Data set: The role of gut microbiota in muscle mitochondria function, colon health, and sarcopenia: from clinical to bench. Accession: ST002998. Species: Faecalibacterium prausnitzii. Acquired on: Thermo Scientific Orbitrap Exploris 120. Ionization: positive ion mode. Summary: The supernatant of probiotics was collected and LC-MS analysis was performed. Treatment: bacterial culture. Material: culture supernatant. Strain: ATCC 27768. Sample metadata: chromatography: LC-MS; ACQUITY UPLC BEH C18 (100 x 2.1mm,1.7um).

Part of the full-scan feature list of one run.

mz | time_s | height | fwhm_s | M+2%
206.0 | 185 | 1.9e7 | 2 | 14
292.1 | 185 | 9.5e6 | 3 | 3
258.0 | 185 | 6.1e6 | 3 | -
401.9 | 185 | 5.5e6 | 2 | -
303.9 | 185 | 4.2e6 | 2 | -
332.9 | 186 | 9.9e7 | 4 | -
234.9 | 186 | 7.6e7 | 4 | 22
192.0 | 186 | 4.6e7 | 3 | 23
528.8 | 186 | 3.5e7 | 3 | -
334.9 | 186 | 3.0e7 | 4 | -
430.9 | 186 | 2.3e7 | 3 | -
530.8 | 186 | 1.5e7 | 3 | 19
628.8 | 186 | 1.5e7 | 3 | 21
176.9 | 186 | 1.3e7 | 5 | -
724.8 | 186 | 8.6e6 | 3 | -
432.9 | 186 | 8.0e6 | 3 | 15
136.9 | 187 | 8.2e7 | 3 | 15
192.0 | 187 | 7.4e7 | 4 | 14
116.1 | 187 | 3.7e7 | 3 | -
626.8 | 187 | 2.9e7 | 3 | -
387.9 | 187 | 2.3e7 | 3 | 29
681.9 | 187 | 1.6e7 | 3 | -
583.9 | 187 | 1.5e7 | 3 | -
290.0 | 187 | 1.2e7 | 3 | -
485.9 | 187 | 1.2e7 | 3 | -
683.9 | 187 | 7.5e6 | 3 | 22
585.9 | 187 | 6.3e6 | 3 | 18
779.8 | 187 | 5.2e6 | 3 | -
726.8 | 187 | 5.2e6 | 3 | 26
822.8 | 187 | 4.6e6 | 3 | -
736.9 | 187 | 4.3e6 | 2 | -
487.9 | 187 | 4.3e6 | 3 | 14
158.1 | 190 | 1.1e7 | 3 | -
196.0 | 190 | 9.0e6 | 2 | 9
347.2 | 190 | 5.6e6 | 3 | -
228.2 | 190 | 5.1e6 | 4 | -
508.2 | 191 | 4.2e7 | 3 | 5
546.2 | 191 | 8.5e6 | 3 | 9
673.3 | 191 | 4.2e6 | 3 | -
466.2 | 191 | 3.9e6 | 3 | -
674.3 | 192 | 5.1e7 | 3 | 9
712.3 | 192 | 4.9e7 | 4 | 13
1162.6 | 192 | 1.1e7 | 3 | 28
1124.6 | 193 | 1.8e7 | 4 | 24
254.2 | 193 | 1.2e8 | 3 | 1
161.1 | 193 | 1.1e7 | 3 | -
245.2 | 193 | 1.0e7 | 3 | -
221.1 | 193 | 6.3e6 | 3 | -
1079.6 | 193 | 3.9e6 | 5 | 18
751.4 | 194 | 2.6e7 | 5 | 11
525.3 | 194 | 9.6e6 | 4 | -
563.2 | 194 | 5.9e6 | 4 | 8
603.3 | 194 | 5.6e6 | 5 | -
789.3 | 194 | 3.9e6 | 5 | -
444.2 | 195 | 1.6e7 | 4 | 3
191.1 | 195 | 1.4e7 | 3 | -
482.2 | 195 | 1.2e7 | 3 | 9
575.3 | 195 | 8.3e6 | 3 | -
616.2 | 195 | 4.5e6 | 3 | -
173.1 | 195 | 3.7e6 | 3 | -
306.0 | 195 | 8.1e6 | 3 | -
177.1 | 195 | 5.5e6 | 5 | -
277.1 | 195 | 4.1e6 | 3 | -
593.2 | 195 | 4.0e6 | 4 | 12
84.2 | 195 | 4.0e6 | 3 | -
555.2 | 196 | 1.5e7 | 5 | 7
346.1 | 196 | 7.3e6 | 3 | -
758.4 | 197 | 1.8e8 | 3 | 12
796.4 | 197 | 9.7e7 | 5 | 18
84.3 | 197 | 8.2e6 | 3 | -
529.2 | 197 | 5.0e6 | 3 | -
88.5 | 197 | 4.2e6 | 4 | -
226.2 | 197 | 7.5e7 | 3 | -
491.2 | 197 | 2.7e7 | 3 | 6
780.4 | 197 | 6.8e6 | 4 | 10
202.1 | 197 | 5.4e6 | 3 | -
326.2 | 197 | 5.2e6 | 7 | 13
215.1 | 197 | 5.1e6 | 5 | -
472.2 | 197 | 4.9e6 | 3 | 7
1025.6 | 198 | 2.4e7 | 4 | 19
217.1 | 198 | 2.1e7 | 3 | -
85.1 | 198 | 1.2e7 | 3 | -
1063.5 | 198 | 6.1e6 | 4 | -
209.1 | 198 | 4.2e6 | 4 | -
397.2 | 199 | 3.5e7 | 3 | 23
795.4 | 199 | 8.2e6 | 3 | -
359.3 | 199 | 7.2e6 | 3 | -
835.4 | 199 | 3.9e6 | 3 | 16
258.1 | 199 | 2.5e7 | 3 | -
267.1 | 199 | 2.2e7 | 3 | -
294.2 | 199 | 8.3e6 | 3 | -
296.1 | 199 | 4.6e6 | 3 | -
440.2 | 200 | 4.5e6 | 5 | -
329.2 | 200 | 4.0e6 | 3 | -
187.1 | 201 | 7.0e7 | 3 | 4
360.2 | 201 | 6.8e6 | 3 | -
644.3 | 201 | 4.1e6 | 3 | -
288.2 | 201 | 4.0e7 | 5 | 2
207.1 | 201 | 1.3e7 | 3 | -
147.1 | 201 | 8.1e6 | 3 | -
343.2 | 201 | 5.2e6 | 5 | -
730.4 | 202 | 1.1e8 | 3 | 12
588.3 | 202 | 3.7e7 | 3 | 8
697.3 | 202 | 8.0e6 | 3 | 13
545.3 | 202 | 7.7e6 | 3 | 23
81.2 | 202 | 4.4e6 | 3 | -
659.3 | 203 | 1.7e7 | 3 | 8
681.3 | 203 | 1.2e7 | 3 | 10
217.2 | 203 | 1.1e7 | 2 | -
501.3 | 203 | 5.8e6 | 3 | -
752.3 | 203 | 5.5e6 | 3 | -
821.4 | 203 | 4.4e6 | 4 | 17
320.2 | 203 | 4.2e6 | 3 | -
843.4 | 204 | 6.1e6 | 3 | -
225.0 | 205 | 6.0e6 | 3 | -
298.0 | 206 | 8.6e7 | 3 | -
134.0 | 206 | 4.9e7 | 3 | -
462.0 | 206 | 3.7e7 | 3 | -
544.0 | 206 | 3.7e7 | 3 | 4
626.0 | 206 | 2.6e7 | 3 | 4
380.0 | 206 | 2.4e7 | 3 | -
708.0 | 206 | 2.3e7 | 3 | 5
790.0 | 206 | 1.5e7 | 3 | 4
327.1 | 206 | 1.4e7 | 3 | -
573.1 | 206 | 1.3e7 | 3 | -
216.0 | 206 | 1.1e7 | 3 | -
568.0 | 206 | 1.1e7 | 5 | -
491.1 | 206 | 1.0e7 | 3 | -
872.0 | 206 | 1.0e7 | 3 | -
655.1 | 206 | 9.6e6 | 2 | -
90.1 | 206 | 8.5e6 | 4 | -
732.0 | 206 | 8.3e6 | 5 | -
409.1 | 206 | 7.8e6 | 3 | -
245.0 | 206 | 7.6e6 | 3 | -
737.1 | 206 | 7.5e6 | 3 | -
322.0 | 206 | 7.3e6 | 3 | -
486.0 | 206 | 7.1e6 | 3 | -
814.0 | 206 | 6.8e6 | 3 | -
256.0 | 206 | 6.8e6 | 3 | -
819.1 | 206 | 6.7e6 | 3 | -
404.0 | 206 | 5.5e6 | 3 | -
954.0 | 206 | 5.4e6 | 3 | -
623.5 | 206 | 4.3e6 | 4 | -
901.1 | 206 | 4.1e6 | 3 | -
541.5 | 206 | 4.0e6 | 4 | -
269.0 | 207 | 3.3e8 | 6 | 1
433.0 | 207 | 1.2e8 | 5 | 2
187.0 | 207 | 1.0e8 | 6 | -
515.0 | 207 | 9.8e7 | 5 | 3
597.0 | 207 | 6.6e7 | 5 | 4
679.0 | 207 | 4.6e7 | 4 | 5
761.0 | 207 | 2.8e7 | 4 | 6
843.0 | 207 | 2.1e7 | 4 | 6
925.0 | 207 | 1.2e7 | 4 | -
650.0 | 207 | 1.2e7 | 4 | -
582.5 | 207 | 7.2e6 | 3 | -
1007.0 | 207 | 5.8e6 | 4 | 10
896.0 | 207 | 5.3e6 | 3 | -
705.5 | 207 | 4.5e6 | 3 | -
664.5 | 207 | 4.4e6 | 3 | -
105.0 | 207 | 1.1e8 | 7 | -
351.0 | 207 | 8.6e7 | 5 | 2
539.0 | 207 | 1.8e7 | 6 | -
621.0 | 207 | 1.6e7 | 5 | -
375.0 | 207 | 1.4e7 | 7 | -
703.0 | 207 | 1.4e7 | 5 | -
457.0 | 207 | 1.3e7 | 7 | -
785.0 | 207 | 1.1e7 | 5 | -
867.0 | 207 | 7.4e6 | 5 | -
527.0 | 207 | 5.9e6 | 3 | -
609.0 | 207 | 4.9e6 | 4 | -
691.0 | 207 | 4.8e6 | 3 | -
949.0 | 207 | 4.1e6 | 5 | -
293.0 | 208 | 2.0e7 | 7 | -
574.0 | 208 | 1.3e7 | 3 | -
656.0 | 208 | 9.4e6 | 3 | -
738.0 | 208 | 6.9e6 | 3 | -
176.0 | 208 | 5.2e6 | 3 | -
820.1 | 208 | 4.6e6 | 3 | -
164.0 | 209 | 4.6e7 | 3 | -
328.0 | 209 | 2.9e7 | 3 | -
227.0 | 209 | 1.6e7 | 8 | -
492.0 | 209 | 1.3e7 | 3 | -
410.0 | 209 | 1.3e7 | 3 | -
246.0 | 209 | 1.1e7 | 3 | -
120.1 | 209 | 7.6e6 | 8 | -
226.1 | 209 | 3.7e6 | 11 | -
129.0 | 210 | 1.2e7 | 9 | -
184.1 | 210 | 4.2e7 | 3 | -
162.1 | 211 | 8.2e7 | 3 | -
228.1 | 211 | 2.1e7 | 4 | 19
389.2 | 211 | 3.9e6 | 4 | -
282.2 | 212 | 4.1e6 | 5 | -
305.1 | 212 | 4.1e6 | 5 | -
260.2 | 212 | 2.4e7 | 4 | -
668.4 | 212 | 1.0e7 | 4 | 6
227.1 | 212 | 7.8e6 | 5 | -
690.3 | 212 | 6.4e6 | 4 | 9
118.1 | 212 | 3.9e6 | 31 | -
274.2 | 213 | 3.9e7 | 3 | -
1030.5 | 213 | 1.2e7 | 3 | 18
1008.6 | 213 | 1.2e7 | 3 | 16
585.3 | 213 | 1.0e7 | 3 | -
395.2 | 213 | 1.0e7 | 3 | -
146.1 | 213 | 9.2e6 | 3 | -
234.1 | 213 | 6.1e6 | 3 | -
371.2 | 213 | 5.2e6 | 3 | -
607.3 | 213 | 4.7e6 | 3 | -
256.1 | 213 | 4.3e6 | 5 | -
261.1 | 214 | 7.2e7 | 3 | 1
283.1 | 214 | 1.7e7 | 4 | -
332.2 | 214 | 4.5e6 | 5 | -
604.3 | 214 | 1.1e7 | 6 | 8
129.1 | 214 | 9.5e6 | 3 | -
182.1 | 214 | 9.1e6 | 3 | -
561.3 | 214 | 6.2e6 | 3 | 6
848.4 | 214 | 5.2e6 | 3 | -
847.9 | 214 | 4.9e6 | 3 | -
836.9 | 214 | 4.3e6 | 3 | -
837.4 | 214 | 4.3e6 | 3 | -
176.1 | 215 | 3.2e7 | 3 | -
385.2 | 215 | 4.2e6 | 3 | -
244.1 | 216 | 6.5e7 | 3 | -
188.0 | 216 | 2.1e7 | 3 | 4
319.2 | 216 | 8.1e6 | 3 | -
628.3 | 216 | 5.9e6 | 3 | 8
266.1 | 216 | 5.8e6 | 5 | -
650.3 | 216 | 5.0e6 | 3 | -
341.1 | 216 | 4.7e6 | 3 | -
166.1 | 216 | 3.4e7 | 4 | 5
247.1 | 216 | 9.7e6 | 5 | -
284.1 | 217 | 4.2e6 | 3 | -
230.1 | 218 | 1.8e7 | 3 | -
755.4 | 218 | 1.6e7 | 3 | 10
777.4 | 218 | 7.0e6 | 3 | -
753.4 | 218 | 9.1e6 | 3 | -
775.4 | 218 | 7.2e6 | 3 | -
614.3 | 218 | 5.7e6 | 3 | 10
331.2 | 218 | 3.9e6 | 4 | -
260.1 | 219 | 1.2e7 | 3 | -
455.2 | 220 | 4.2e7 | 3 | 4
156.1 | 220 | 3.7e7 | 2 | -
477.2 | 220 | 1.9e7 | 3 | 4
217.1 | 220 | 1.4e7 | 3 | 9
147.1 | 220 | 8.9e6 | 3 | -
229.2 | 220 | 4.5e6 | 3 | -
104.1 | 220 | 2.0e7 | 3 | -
253.1 | 220 | 8.7e6 | 3 | -
701.3 | 220 | 7.5e6 | 4 | 8
87.0 | 220 | 5.6e6 | 3 | -
587.3 | 220 | 4.7e6 | 3 | -
86.1 | 220 | 4.2e6 | 5 | -
156.1 | 221 | 1.6e8 | 3 | -
133.1 | 221 | 4.6e7 | 3 | -
679.4 | 221 | 2.7e7 | 3 | 8
560.3 | 221 | 2.0e7 | 3 | -
200.1 | 221 | 1.9e7 | 5 | -
110.1 | 221 | 1.5e7 | 4 | -
106.0 | 221 | 1.1e7 | 4 | -
642.3 | 221 | 1.1e7 | 3 | 7
203.1 | 221 | 1.0e7 | 3 | -
178.1 | 221 | 4.8e6 | 4 | -
582.3 | 221 | 4.6e6 | 3 | 13
664.3 | 221 | 4.5e6 | 4 | -
213.1 | 221 | 4.5e6 | 3 | -
247.1 | 222 | 3.3e7 | 3 | -
571.3 | 222 | 6.4e6 | 3 | -
182.1 | 222 | 6.2e6 | 4 | -
246.2 | 222 | 4.8e7 | 2 | -
389.2 | 222 | 1.6e7 | 3 | -
855.5 | 222 | 6.1e6 | 3 | 14
168.1 | 222 | 5.3e6 | 3 | -
270.2 | 222 | 5.3e6 | 4 | 20
813.4 | 223 | 1.1e7 | 3 | 12
357.2 | 223 | 8.2e6 | 3 | -
318.2 | 223 | 3.8e6 | 6 | -
146.1 | 224 | 7.6e6 | 3 | -
525.3 | 224 | 3.5e7 | 5 | -
233.1 | 224 | 1.4e7 | 3 | -
190.1 | 224 | 4.6e6 | 3 | -
446.2 | 226 | 5.9e7 | 4 | 3
724.3 | 226 | 6.0e6 | 3 | 9
748.4 | 226 | 8.2e7 | 4 | 13
526.3 | 226 | 2.3e7 | 3 | -
321.1 | 226 | 9.4e6 | 3 | -
258.1 | 227 | 2.3e8 | 2 | 3
441.2 | 227 | 8.3e7 | 3 | 4
280.1 | 228 | 2.9e7 | 3 | -
628.3 | 228 | 2.2e7 | 4 | -
344.2 | 228 | 2.1e7 | 7 | -
160.1 | 228 | 1.1e7 | 3 | -
698.3 | 228 | 8.7e6 | 3 | 7
601.3 | 228 | 9.6e6 | 3 | 10
515.2 | 228 | 8.0e6 | 3 | 8
334.2 | 228 | 5.2e6 | 5 | -
104.1 | 228 | 5.1e6 | 3 | -
641.8 | 229 | 1.7e7 | 4 | -
642.3 | 229 | 1.1e7 | 4 | -
286.1 | 230 | 4.3e7 | 3 | -
360.1 | 230 | 1.6e7 | 5 | -
365.1 | 230 | 1.4e7 | 7 | 4
176.1 | 230 | 9.5e6 | 4 | -
325.1 | 230 | 7.9e6 | 5 | 5
1019.0 | 230 | 6.9e6 | 5 | -
214.1 | 230 | 6.9e6 | 5 | -
1019.5 | 230 | 6.8e6 | 5 | -
189.1 | 230 | 6.6e6 | 3 | -
159.1 | 230 | 5.9e6 | 4 | -
507.2 | 230 | 4.1e6 | 2 | -
578.2 | 230 | 2.3e7 | 3 | 8
361.2 | 230 | 1.9e7 | 3 | -
175.1 | 230 | 8.3e6 | 3 | -
718.4 | 230 | 5.0e6 | 3 | 10
148.1 | 231 | 1.7e8 | 2 | 1
746.4 | 231 | 1.4e7 | 3 | -
216.1 | 231 | 1.1e7 | 3 | -
490.2 | 231 | 3.8e6 | 3 | -
229.1 | 232 | 6.7e7 | 3 | -
130.0 | 232 | 4.8e7 | 3 | -
84.0 | 232 | 1.6e7 | 3 | -
102.1 | 232 | 1.5e7 | 3 | -
489.2 | 232 | 6.6e6 | 3 | -
630.3 | 232 | 6.3e6 | 10 | 10
317.2 | 232 | 4.4e6 | 5 | -
290.1 | 232 | 4.8e6 | 3 | -
590.3 | 232 | 4.1e6 | 3 | -
431.2 | 232 | 3.7e6 | 4 | -
485.3 | 233 | 6.8e7 | 3 | 4
357.2 | 234 | 1.4e7 | 3 | -
134.0 | 234 | 3.6e7 | 3 | -
249.1 | 234 | 1.9e7 | 3 | -
88.0 | 234 | 8.3e6 | 3 | -
226.1 | 234 | 6.4e6 | 3 | -
525.3 | 235 | 1.4e8 | 5 | 5
320.1 | 235 | 1.3e7 | 3 | -
562.3 | 235 | 6.9e6 | 3 | -
383.2 | 236 | 1.1e7 | 5 | -
970.0 | 236 | 7.0e6 | 5 | -
969.5 | 236 | 7.0e6 | 5 | 11
375.2 | 236 | 4.8e6 | 7 | -
501.2 | 236 | 1.5e7 | 3 | -
868.4 | 236 | 4.6e6 | 3 | 12
907.5 | 236 | 3.9e6 | 3 | 17
596.3 | 237 | 4.3e7 | 3 | 6
218.1 | 237 | 2.5e7 | 3 | -
348.1 | 237 | 6.9e6 | 5 | -
258.1 | 238 | 9.5e7 | 3 | -
276.2 | 238 | 1.4e7 | 3 | -
387.2 | 238 | 4.7e6 | 3 | -
568.8 | 238 | 4.2e7 | 3 | -
219.1 | 238 | 3.7e7 | 3 | -
569.3 | 238 | 2.5e7 | 3 | -
1136.7 | 238 | 8.1e6 | 3 | 23
186.1 | 238 | 7.5e6 | 5 | -
579.8 | 238 | 5.9e6 | 3 | -
690.4 | 239 | 1.0e7 | 3 | 8
285.1 | 239 | 3.9e6 | 3 | -
582.3 | 240 | 9.7e7 | 3 | 6
245.1 | 240 | 7.4e7 | 3 | -
235.1 | 240 | 9.7e6 | 3 | -
336.1 | 240 | 9.5e6 | 3 | -
303.2 | 240 | 4.4e6 | 4 | -
706.3 | 241 | 1.8e7 | 3 | 10
490.2 | 241 | 1.3e7 | 3 | -
329.2 | 241 | 8.3e6 | 3 | -
272.1 | 241 | 5.9e6 | 3 | -
205.1 | 241 | 4.3e6 | 6 | -
856.4 | 242 | 1.0e7 | 3 | -
615.3 | 242 | 7.7e6 | 4 | 9
669.4 | 242 | 5.6e6 | 5 | -
389.2 | 242 | 2.8e7 | 3 | 3
669.8 | 242 | 3.9e6 | 5 | -
246.2 | 243 | 4.5e7 | 3 | -
576.3 | 244 | 6.9e7 | 4 | -
576.8 | 244 | 4.4e7 | 4 | -
231.1 | 244 | 5.8e6 | 3 | -
355.2 | 244 | 5.1e6 | 6 | -
259.1 | 244 | 5.1e6 | 4 | -
587.3 | 244 | 4.1e6 | 4 | -
454.3 | 244 | 3.9e6 | 3 | -
230.1 | 244 | 1.5e7 | 4 | -
561.2 | 244 | 7.8e6 | 3 | -
190.1 | 245 | 1.3e7 | 3 | -
286.1 | 245 | 1.0e7 | 3 | -
713.4 | 245 | 5.5e6 | 3 | -
646.3 | 246 | 2.1e7 | 5 | 9
653.4 | 246 | 1.7e7 | 3 | 8
248.2 | 246 | 1.4e7 | 3 | -
611.3 | 246 | 6.8e6 | 3 | -
262.1 | 246 | 6.0e6 | 3 | -
611.8 | 246 | 3.9e6 | 3 | -
632.3 | 246 | 5.6e6 | 3 | 8
465.2 | 247 | 4.6e6 | 3 | -
464.2 | 247 | 4.0e6 | 3 | -
258.1 | 248 | 1.5e7 | 3 | -
490.2 | 248 | 4.0e6 | 3 | -
373.2 | 248 | 1.5e7 | 3 | -
244.1 | 248 | 1.1e7 | 6 | -
477.2 | 249 | 7.3e6 | 3 | -
764.4 | 249 | 6.8e6 | 3 | 14
